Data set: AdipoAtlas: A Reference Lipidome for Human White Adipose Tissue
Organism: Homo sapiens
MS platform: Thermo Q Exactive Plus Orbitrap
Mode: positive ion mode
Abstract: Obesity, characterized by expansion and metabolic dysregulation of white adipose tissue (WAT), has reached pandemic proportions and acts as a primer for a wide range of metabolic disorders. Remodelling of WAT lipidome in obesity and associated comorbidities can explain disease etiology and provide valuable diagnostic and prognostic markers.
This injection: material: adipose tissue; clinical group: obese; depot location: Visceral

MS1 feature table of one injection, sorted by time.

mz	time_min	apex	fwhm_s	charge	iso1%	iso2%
214.084	11.91	1.2e6	10	-	-	-
114.092	11.93	1.3e6	5	-	-	-
226.952	11.94	2.2e6	10	-	-	-
149.023	11.94	1.9e6	19	-	-	-
214.095	11.94	1.2e6	11	-	-	-
125.986	11.94	1.1e6	39	-	-	-
100.076	11.98	6.2e6	9	-	-	-
159.011	11.98	1.3e6	121	-	-	-
220.935	11.98	9.6e5	12	-	-	-
118.065	11.99	2.1e6	5	-	-	-
934.640	12.02	5.2e6	8	1	63	22
939.595	12.02	4.4e6	8	1	60	19
955.569	12.02	3.9e6	8	1	58	20
427.357	12.02	9.9e5	13	1	29	-
164.013	12.02	9.5e5	36	-	-	-
216.923	12.03	8.4e5	115	-	-	-
461.330	12.03	7.2e5	9	1	30	-
214.095	12.04	1.1e6	8	-	-	-
226.952	12.05	2.3e6	10	-	-	-
103.956	12.06	1.7e6	35	-	-	-
214.085	12.06	1.4e6	3	-	-	-
214.085	12.06	1.2e6	9	-	-	-
232.120	12.06	7.9e5	294	-	-	-
102.092	12.10	3.1e6	8	-	-	-
186.044	12.11	8.0e5	241	-	-	-
167.013	12.11	6.8e5	35	-	-	-
367.318	12.13	8.2e5	5	1	17	-
141.000	12.13	4.1e6	10	-	-	-
214.095	12.13	1.1e6	8	-	-	-
214.085	12.13	1.0e6	6	-	-	-
361.327	12.17	6.2e6	3	-	-	-
419.316	12.19	2.2e6	50	1	33	-
339.340	12.19	2.6e6	4	-	-	-
212.074	12.19	1.9e6	4	-	-	-
403.357	12.19	9.9e5	9	-	-	-
377.301	12.19	7.4e5	13	-	-	-
160.023	12.19	7.0e5	82	-	-	-
338.352	12.20	5.0e6	5	-	-	-
338.322	12.20	9.0e5	7	-	-	-
472.436	12.21	6.6e5	8	-	-	-
141.000	12.22	4.2e6	4	-	-	-
376.297	12.22	2.6e6	17	-	-	-
551.424	12.22	9.0e5	12	1	39	-
463.378	12.23	7.3e5	11	1	37	-
433.331	12.23	6.6e5	28	-	-	-
480.405	12.24	1.2e6	12	-	-	-
422.294	12.24	6.5e5	9	-	-	-
114.092	12.25	1.7e6	29	-	-	-
159.030	12.25	1.1e6	15	-	-	-
338.543	12.25	9.1e5	7	1	26	-
338.138	12.25	8.8e5	10	1	27	-
303.304	12.25	7.4e5	9	-	-	-
338.546	12.25	9.5e5	12	1	25	-
337.511	12.25	8.1e5	11	-	-	-
339.173	12.25	7.0e5	10	-	-	-
321.315	12.26	6.4e6	11	1	25	-
118.065	12.26	2.4e6	16	-	-	-
355.368	12.27	2.6e6	11	1	26	-
318.228	12.27	2.4e6	9	1	19	-
109.102	12.27	6.5e5	11	-	-	-
341.352	12.28	2.1e6	12	1	13	-
678.686	12.28	2.0e6	9	-	-	-
338.359	12.28	1.8e6	6	-	-	-
338.324	12.28	1.5e6	9	1	16	-
447.383	12.28	1.3e6	10	1	33	-
338.316	12.28	1.1e6	3	-	-	-
338.364	12.28	9.6e5	5	-	-	-
171.149	12.28	8.6e5	29	-	-	-
421.176	12.28	7.5e5	11	-	-	-
338.362	12.30	1.0e6	9	-	-	-
149.023	12.31	2.2e6	23	-	-	-
199.189	12.31	2.0e6	60	-	-	-
339.340	12.32	1.8e6	3	-	-	-
223.097	12.34	1.1e6	47	-	-	-
649.660	12.36	7.6e5	6	1	53	-
146.980	12.37	5.0e6	8	-	-	-
214.095	12.38	1.0e6	13	-	-	-
125.986	12.39	1.2e6	27	-	-	-
177.055	12.40	1.8e6	189	-	-	-
445.329	12.40	9.7e5	7	1	26	-
102.092	12.41	3.4e6	6	-	-	-
226.951	12.42	2.4e6	5	1	6	-
149.023	12.42	1.8e6	8	-	-	-
214.084	12.42	1.2e6	8	-	-	-
492.402	12.45	1.3e6	8	1	30	6
470.421	12.45	1.1e6	11	-	-	-
220.935	12.45	9.7e5	9	-	-	-
565.404	12.45	8.2e5	10	1	52	11
214.095	12.48	1.1e6	7	-	-	-
216.923	12.48	8.0e5	32	-	-	-
485.360	12.49	2.8e6	13	-	-	-
141.000	12.50	4.0e6	15	-	-	-
445.368	12.52	3.4e6	11	1	34	-
102.092	12.53	3.6e6	22	-	-	-
103.956	12.53	1.5e6	5	-	-	-
486.363	12.53	8.3e5	15	-	-	-
121.966	12.54	8.2e5	38	-	-	-
464.407	12.55	1.1e6	8	1	37	-
442.425	12.57	1.3e6	10	-	-	-
105.954	12.58	7.4e5	20	-	-	-
149.023	12.60	1.9e6	8	-	-	-
220.935	12.60	9.9e5	19	-	-	-
141.000	12.61	4.3e6	3	-	-	-
118.065	12.61	2.2e6	24	-	-	-
236.071	12.61	7.0e5	22	-	-	-
103.956	12.62	1.6e6	63	-	-	-
214.085	12.64	2.0e6	6	-	-	-
976.650	12.64	2.2e6	8	1	68	22
488.394	12.64	1.3e6	9	1	29	-
997.580	12.64	1.2e6	8	1	64	21
981.606	12.64	1.1e6	8	1	64	17
493.350	12.64	8.1e5	10	1	30	-
165.091	12.64	7.6e5	12	-	-	-
288.922	12.65	1.7e6	26	-	-	-
125.986	12.65	1.0e6	33	-	-	-
158.964	12.66	6.8e5	37	-	-	-
226.951	12.67	2.5e6	14	-	-	-
141.000	12.68	4.0e6	3	-	-	-
463.378	12.68	1.8e6	13	1	30	6
114.092	12.69	1.3e6	7	-	-	-
480.405	12.70	9.8e5	10	1	36	-
105.954	12.71	7.8e5	39	-	-	-
146.980	12.74	5.3e6	223	-	-	-
141.000	12.75	4.0e6	9	-	-	-
184.073	12.79	1.3e6	4	-	-	-
149.023	12.80	1.7e6	2	-	-	-
214.095	12.81	1.3e6	9	1	9	-
114.092	12.83	1.3e6	3	-	-	-
184.073	12.84	1.8e6	3	-	-	-
737.481	12.84	1.5e6	12	1	37	10
685.468	12.84	7.6e5	11	1	35	-
214.084	12.85	1.4e6	10	-	-	-
214.084	12.85	1.2e6	12	-	-	-
118.065	12.87	2.3e6	5	-	-	-
141.000	12.88	4.0e6	3	-	-	-
649.519	12.89	2.2e6	13	1	16	-
844.518	12.89	8.6e5	9	1	49	13
215.089	12.91	1.4e6	328	-	-	-
114.092	12.91	1.3e6	7	-	-	-
159.030	12.91	8.4e5	16	-	-	-
141.000	12.92	3.5e6	4	-	-	-
118.065	12.92	2.3e6	4	-	-	-
184.073	12.94	1.5e6	5	-	-	-
102.092	12.95	2.9e6	7	-	-	-
419.352	12.95	2.3e6	9	1	31	-
149.023	12.96	1.7e6	3	-	-	-
114.092	12.98	1.3e6	4	-	-	-
149.023	13.00	1.7e6	5	-	-	-
366.373	13.00	7.7e5	11	1	28	-
214.095	13.01	1.2e6	11	-	-	-
102.092	13.02	3.1e6	11	-	-	-
159.011	13.02	1.5e6	65	-	-	-
214.085	13.02	1.2e6	5	-	-	-
121.966	13.02	8.0e5	19	-	-	-
141.000	13.04	4.1e6	9	-	-	-
226.951	13.05	2.0e6	2	-	-	-
214.084	13.05	1.3e6	16	-	-	-
114.092	13.06	1.3e6	4	-	-	-
673.528	13.08	6.8e5	12	1	39	-
100.076	13.08	6.3e6	10	1	9	-
220.935	13.09	8.7e5	8	-	-	-
118.065	13.11	2.3e6	13	-	-	-
114.092	13.14	1.3e6	4	-	-	-
405.303	13.14	9.8e5	10	1	25	6
226.951	13.15	2.5e6	13	-	-	-
141.000	13.16	3.6e6	4	-	-	-
141.000	13.20	4.2e6	4	-	-	-
214.095	13.20	1.4e6	35	1	10	-
223.096	13.20	9.9e5	46	-	-	-
125.986	13.20	9.8e5	12	-	-	-
214.085	13.20	9.5e5	4	-	-	-
102.092	13.21	3.0e6	4	-	-	-
352.357	13.21	1.0e6	10	1	28	-
199.189	13.23	1.7e6	10	1	5	-
102.092	13.25	2.9e6	3	-	-	-
114.092	13.25	1.3e6	6	-	-	-
100.076	13.26	5.9e6	3	-	-	-
159.011	13.26	1.5e6	5	-	-	-
215.089	13.26	1.3e6	29	-	-	-
141.000	13.27	3.9e6	7	-	-	-
149.023	13.27	2.1e6	15	-	-	-
214.084	13.28	1.2e6	7	-	-	-
100.076	13.31	6.0e6	4	-	-	-
102.092	13.31	3.1e6	5	-	-	-
1309.994	13.31	7.1e5	6	1	64	27
626.499	13.32	2.9e6	8	1	39	7
682.465	13.32	2.6e6	11	1	41	8
149.023	13.32	1.9e6	5	-	-	-
171.149	13.32	8.7e5	175	-	-	-
431.379	13.33	2.6e6	9	1	11	-
114.092	13.33	1.3e6	4	-	-	-
165.091	13.33	1.2e6	6	1	9	-
482.457	13.33	6.8e5	7	1	37	-
214.084	13.34	1.1e6	4	-	-	-
223.096	13.34	1.0e6	5	-	-	-
102.092	13.35	2.8e6	3	-	-	-
463.378	13.35	1.2e6	12	1	32	8
485.339	13.38	1.4e6	16	1	32	-
141.000	13.40	3.9e6	9	-	-	-
214.094	13.40	1.0e6	5	1	13	10
159.011	13.43	1.5e6	8	-	-	-
159.030	13.43	8.4e5	11	-	-	-
431.352	13.44	9.0e5	11	1	33	-
102.092	13.46	2.9e6	5	-	-	-
226.951	13.46	2.5e6	7	-	-	-
199.189	13.47	1.7e6	18	1	7	-
114.092	13.47	1.4e6	6	-	-	-
164.921	13.47	7.5e5	11	-	-	-
226.951	13.48	2.7e6	3	-	-	-
159.011	13.48	1.4e6	7	-	-	-
118.065	13.49	2.3e6	15	-	-	-
220.935	13.49	9.9e5	6	-	-	-
102.092	13.50	2.6e6	3	-	-	-
214.084	13.51	1.1e6	10	-	-	-
141.000	13.52	3.9e6	6	-	-	-
125.986	13.53	1.0e6	10	-	-	-
220.935	13.53	1.1e6	4	-	-	-
102.092	13.54	3.1e6	5	-	-	-
114.092	13.54	1.3e6	4	-	-	-
214.094	13.54	1.0e6	8	-	-	-
670.468	13.55	1.1e6	9	1	42	9
121.966	13.56	7.9e5	91	-	-	-
489.442	13.58	1.9e6	10	1	33	6
114.092	13.58	1.3e6	4	-	-	-
511.424	13.58	1.0e6	8	-	-	-
186.044	13.58	7.7e5	239	-	-	-
447.383	13.59	3.3e6	20	1	32	5
696.483	13.61	7.1e5	8	1	52	-
226.951	13.62	2.6e6	7	-	-	-
149.023	13.62	1.9e6	20	-	-	-
105.954	13.62	7.6e5	64	-	-	-
214.085	13.63	1.2e6	7	-	-	-
158.154	13.63	7.3e5	16	-	-	-
223.097	13.64	9.9e5	52	-	-	-
226.951	13.66	2.7e6	3	-	-	-
125.986	13.66	1.0e6	43	-	-	-
220.935	13.66	9.7e5	4	-	-	-
419.319	13.67	2.3e6	10	1	25	5
199.189	13.67	1.8e6	13	1	6	-
114.092	13.67	1.3e6	4	-	-	-
441.301	13.67	1.0e6	9	1	25	6
356.909	13.67	6.5e5	78	-	-	-
216.923	13.70	8.7e5	80	-	-	-
102.092	13.71	3.6e6	12	-	-	-
141.000	13.72	3.8e6	6	-	-	-
220.935	13.72	1.0e6	7	-	-	-
214.095	13.74	1.0e6	7	-	-	-
226.952	13.77	2.7e6	6	-	-	-
214.085	13.78	1.3e6	11	-	-	-
114.092	13.79	1.3e6	7	-	-	-
479.371	13.80	8.7e5	11	1	29	7
118.065	13.81	2.2e6	3	-	-	-
214.085	13.82	1.3e6	9	-	-	-
214.095	13.82	1.1e6	6	-	-	-
100.076	13.85	6.2e6	5	-	-	-
141.000	13.88	4.0e6	2	-	-	-
149.023	13.88	1.8e6	4	-	-	-
102.092	13.90	3.0e6	11	-	-	-
141.000	13.92	4.0e6	6	-	-	-
118.065	13.92	2.2e6	6	-	-	-
103.956	13.92	1.6e6	66	-	-	-
214.085	13.92	1.3e6	16	-	-	-
401.341	13.92	7.3e5	8	-	-	-
220.935	13.95	1.0e6	6	-	-	-
114.092	13.97	1.5e6	9	-	-	-
226.951	13.98	2.7e6	5	1	5	-
158.964	13.98	7.4e5	64	-	-	-
214.095	13.98	1.3e6	9	1	10	-
149.023	14.00	1.8e6	6	-	-	-
141.000	14.03	4.1e6	2	-	-	-
214.095	14.04	1.1e6	10	-	-	-
159.030	14.04	7.8e5	6	1	8	-
220.935	14.04	9.5e5	10	-	-	-
226.951	14.06	2.8e6	9	-	-	-
395.331	14.06	2.0e6	10	-	-	-
149.023	14.06	1.9e6	11	-	-	-
505.386	14.06	1.3e6	11	1	30	-
141.000	14.08	4.2e6	4	-	-	-
214.084	14.08	1.4e6	4	-	-	-
100.076	14.10	6.3e6	6	1	10	-
388.355	14.11	1.7e6	11	1	26	-
445.368	14.11	1.3e6	20	-	-	-
102.092	14.14	3.7e6	9	-	-	-
419.352	14.14	2.6e6	7	1	30	5
503.350	14.14	1.6e6	11	1	31	5
114.092	14.14	1.5e6	9	-	-	-
214.095	14.16	1.3e6	6	-	-	-
401.341	14.17	1.3e6	9	-	-	-
164.921	14.18	8.1e5	60	-	-	-
164.013	14.19	1.2e6	151	-	-	-
159.011	14.21	1.6e6	45	-	-	-
141.000	14.22	4.4e6	4	-	-	-
214.084	14.22	1.4e6	6	-	-	-
159.030	14.22	9.2e5	12	1	10	-
236.072	14.22	8.4e5	38	-	-	-
149.023	14.23	1.8e6	3	-	-	-
516.426	14.23	1.5e6	9	1	34	-
521.381	14.23	1.1e6	7	1	31	-
118.065	14.26	2.3e6	31	-	-	-
149.023	14.29	1.8e6	9	-	-	-
214.084	14.29	1.2e6	8	-	-	-
102.092	14.34	2.8e6	4	-	-	-
447.383	14.34	1.8e6	10	1	32	6
214.084	14.35	1.2e6	16	-	-	-
141.000	14.36	4.1e6	8	-	-	-
159.011	14.36	1.6e6	3	-	-	-
465.450	14.40	5.7e6	9	1	15	-
342.364	14.40	6.8e5	11	-	-	-
985.888	14.41	5.4e6	8	1	74	22
520.413	14.43	4.3e6	14	1	32	-
102.092	14.43	3.4e6	3	-	-	-
804.554	14.43	7.7e5	29	1	56	-
149.023	14.43	1.9e6	3	-	-	-
141.000	14.44	4.2e6	3	-	-	-
214.085	14.44	1.3e6	10	-	-	-
214.095	14.44	1.2e6	16	-	-	-
114.092	14.45	1.4e6	10	-	-	-
102.092	14.47	2.7e6	3	-	-	-
226.951	14.47	2.3e6	8	-	-	-
149.023	14.47	2.0e6	17	-	-	-
100.076	14.50	6.4e6	6	-	-	-
102.092	14.51	3.6e6	4	-	-	-
462.361	14.51	1.2e6	9	-	-	-
114.092	14.52	1.3e6	5	-	-	-
530.455	14.53	9.3e5	9	-	-	-
428.365	14.55	1.2e6	16	-	-	-
214.095	14.56	1.0e6	8	-	-	-
118.065	14.57	2.1e6	8	-	-	-
141.000	14.58	4.1e6	10	-	-	-
184.073	14.58	9.9e5	4	-	-	-
553.390	14.58	6.7e5	9	1	38	-
531.409	14.59	7.5e5	8	1	36	-
102.092	14.62	2.8e6	7	-	-	-
765.513	14.62	1.3e6	12	1	48	13
214.095	14.62	1.3e6	11	-	-	-
165.091	14.62	8.6e5	12	-	-	-
105.954	14.62	6.5e5	18	-	-	-
697.525	14.62	5.9e6	12	1	43	9
383.331	14.62	2.8e6	11	1	27	4
184.073	14.62	1.4e6	4	-	-	-
450.347	14.62	7.4e5	11	1	29	-
114.092	14.63	1.4e6	4	-	-	-
214.084	14.65	1.4e6	11	-	-	-
141.000	14.66	3.9e6	4	-	-	-
105.954	14.66	6.8e5	8	-	-	-
114.092	14.67	1.3e6	4	-	-	-
184.073	14.69	1.2e6	4	-	-	-
159.011	14.70	1.6e6	22	-	-	-
214.085	14.71	1.2e6	17	-	-	-
141.000	14.72	4.1e6	4	-	-	-
118.065	14.72	2.1e6	6	-	-	-
114.092	14.73	1.4e6	12	-	-	-
149.023	14.75	1.7e6	4	-	-	-
141.000	14.77	4.4e6	7	-	-	-
445.368	14.77	8.0e5	15	1	30	-
159.011	14.79	1.7e6	12	-	-	-
214.085	14.79	1.3e6	8	-	-	-
102.092	14.81	3.2e6	8	-	-	-
791.528	14.81	2.3e6	10	1	48	10
184.073	14.81	2.3e6	11	-	-	-
678.506	14.81	1.3e6	16	1	44	10
739.515	14.81	1.0e6	7	1	44	11
854.569	14.81	9.0e5	10	1	63	-
102.092	14.86	3.4e6	6	-	-	-
410.313	14.86	1.4e6	11	-	-	-
557.418	14.86	7.9e5	10	-	-	-
637.519	14.86	7.6e5	9	1	39	11
118.065	14.88	2.1e6	11	-	-	-
409.310	14.89	4.3e6	11	-	-	-
149.023	14.89	2.0e6	8	-	-	-
114.092	14.89	1.4e6	2	-	-	-
226.951	14.90	1.6e6	4	-	-	-
105.954	14.91	6.8e5	9	-	-	-
141.000	14.94	4.2e6	8	-	-	-
214.095	14.94	1.3e6	16	-	-	-
214.085	14.94	1.3e6	7	-	-	-
105.954	14.95	6.9e5	73	-	-	-
102.092	14.96	3.0e6	4	-	-	-
103.956	14.96	1.4e6	10	-	-	-
522.428	14.98	4.2e6	13	1	30	7
704.522	14.98	3.6e6	16	1	42	9
508.461	14.98	2.0e6	13	-	-	-
530.442	14.98	1.3e6	8	1	31	17
102.092	14.99	1.9e6	2	-	-	-
226.951	14.99	1.7e6	3	-	-	-
214.084	15.00	1.4e6	7	-	-	-
214.084	15.00	1.2e6	5	-	-	-
159.030	15.00	8.8e5	34	-	-	-
102.092	15.02	2.9e6	4	-	-	-
114.092	15.02	1.4e6	9	-	-	-
164.013	15.02	1.2e6	26	-	-	-
754.538	15.03	2.0e6	12	1	46	14
226.951	15.03	1.7e6	4	-	-	-
141.000	15.04	4.8e6	5	-	-	-
118.065	15.04	2.2e6	7	-	-	-
125.986	15.05	8.8e5	8	-	-	-
160.023	15.06	6.7e5	13	-	-	-
159.011	15.07	1.7e6	11	-	-	-
149.023	15.08	2.0e6	3	-	-	-
118.065	15.09	2.1e6	3	-	-	-
